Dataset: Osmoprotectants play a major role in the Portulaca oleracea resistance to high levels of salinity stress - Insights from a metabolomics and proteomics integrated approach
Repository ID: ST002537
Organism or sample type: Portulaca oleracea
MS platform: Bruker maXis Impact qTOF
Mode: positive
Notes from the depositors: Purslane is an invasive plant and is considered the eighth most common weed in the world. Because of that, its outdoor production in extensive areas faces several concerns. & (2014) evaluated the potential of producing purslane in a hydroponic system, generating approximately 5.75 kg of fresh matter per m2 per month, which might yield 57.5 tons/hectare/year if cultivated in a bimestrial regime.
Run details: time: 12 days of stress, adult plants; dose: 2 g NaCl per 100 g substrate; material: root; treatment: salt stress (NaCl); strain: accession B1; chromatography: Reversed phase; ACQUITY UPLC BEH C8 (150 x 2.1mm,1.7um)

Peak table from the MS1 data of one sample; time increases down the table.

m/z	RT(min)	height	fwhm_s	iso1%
96.0	9.16	1.6e3	11	-
105.0	9.18	1.5e3	4	-
142.0	9.18	1.5e3	6	-
219.1	9.19	1.3e3	2	-
514.2	9.19	1.9e3	3	-
342.1	9.22	1.6e3	4	-
212.1	9.25	1.4e3	4	-
225.1	9.25	1.3e3	8	-
180.1	9.25	2.0e3	5	-
178.0	9.25	1.3e3	3	-
98.5	9.26	1.3e3	3	-
119.1	9.31	1.6e3	6	-
225.1	9.31	1.4e3	7	-
480.2	9.33	1.3e3	4	-
142.0	9.35	1.6e3	2	-
96.0	9.40	1.6e3	9	-
97.0	9.46	2.0e3	4	-
149.0	9.48	1.5e3	8	-
105.0	9.48	1.4e3	3	-
163.0	9.54	1.8e3	3	-
142.0	9.57	2.1e3	12	-
119.1	9.57	1.3e3	4	-
225.1	9.59	1.7e3	21	-
119.1	9.60	1.3e3	4	-
98.5	9.63	1.6e3	6	-
97.0	9.64	1.4e3	4	-
203.0	9.66	1.2e3	6	-
149.0	9.68	1.5e3	5	-
357.1	9.69	1.6e3	3	-
149.0	9.72	1.5e3	14	-
97.0	9.73	1.3e3	3	-
96.5	9.78	1.1e3	3	-
142.0	9.78	1.7e3	25	-
98.5	9.81	1.6e3	2	-
203.0	9.81	1.2e3	3	-
225.1	9.87	1.3e3	3	-
96.5	9.93	1.5e3	2	-
186.1	9.94	1.6e3	3	-
119.1	9.95	1.6e3	22	-
186.1	9.97	1.8e3	5	-
97.0	10.01	2.0e3	17	-
219.1	10.03	1.4e3	2	-
225.1	10.07	1.6e3	4	-
186.0	10.09	1.3e3	5	-
142.0	10.11	1.6e3	4	-
97.0	10.12	1.7e3	15	-
96.5	10.12	1.4e3	3	-
149.0	10.13	1.6e3	8	-
98.5	10.14	2.0e3	7	-
225.1	10.16	1.4e3	8	-
160.0	10.27	1.2e3	3	-
98.5	10.29	2.3e3	4	-
119.1	10.29	1.5e3	2	-
314.1	10.30	1.7e3	4	-
149.0	10.30	1.5e3	5	-
203.0	10.36	1.7e3	4	-
225.1	10.39	1.6e3	10	-
119.1	10.41	1.5e3	6	-
96.5	10.42	1.1e3	2	-
98.5	10.44	1.6e3	11	-
149.0	10.44	1.3e3	3	-
103.1	10.45	2.4e3	50	-
108.5	10.45	1.6e3	5	-
186.0	10.46	1.6e3	15	-
225.1	10.53	1.6e3	4	-
119.1	10.54	1.9e3	17	-
203.0	10.56	1.9e3	14	-
149.0	10.60	1.4e3	11	-
88.0	10.65	1.4e3	2	-
339.1	10.66	2.4e3	4	-
108.5	10.68	1.3e3	5	-
96.5	10.71	1.2e3	2	-
149.0	10.75	1.2e3	1	-
88.0	10.78	1.8e3	3	-
225.1	10.83	1.4e3	5	-
99.5	10.84	2.3e3	8	-
105.0	10.85	1.3e3	3	-
88.0	10.87	1.3e3	2	-
105.0	10.90	1.5e3	7	-
96.5	10.93	1.4e3	3	-
149.0	10.96	1.4e3	7	-
119.1	10.99	1.7e3	26	-
88.0	11.01	2.2e3	3	-
225.1	11.01	1.4e3	4	-
160.0	11.07	1.3e3	5	-
103.1	11.11	1.9e3	7	-
186.0	11.11	1.8e3	31	-
149.0	11.11	1.5e3	6	-
114.0	11.15	1.8e3	10	-
103.1	11.21	1.8e3	39	-
218.0	11.22	1.2e3	3	-
225.1	11.26	1.4e3	3	-
96.5	11.27	1.5e3	12	-
105.0	11.28	1.9e3	16	-
149.0	11.32	1.4e3	5	-
218.0	11.33	1.4e3	1	-
160.0	11.44	1.3e3	3	-
218.0	11.47	1.3e3	12	-
149.0	11.47	1.2e3	5	-
96.5	11.48	2.0e3	6	-
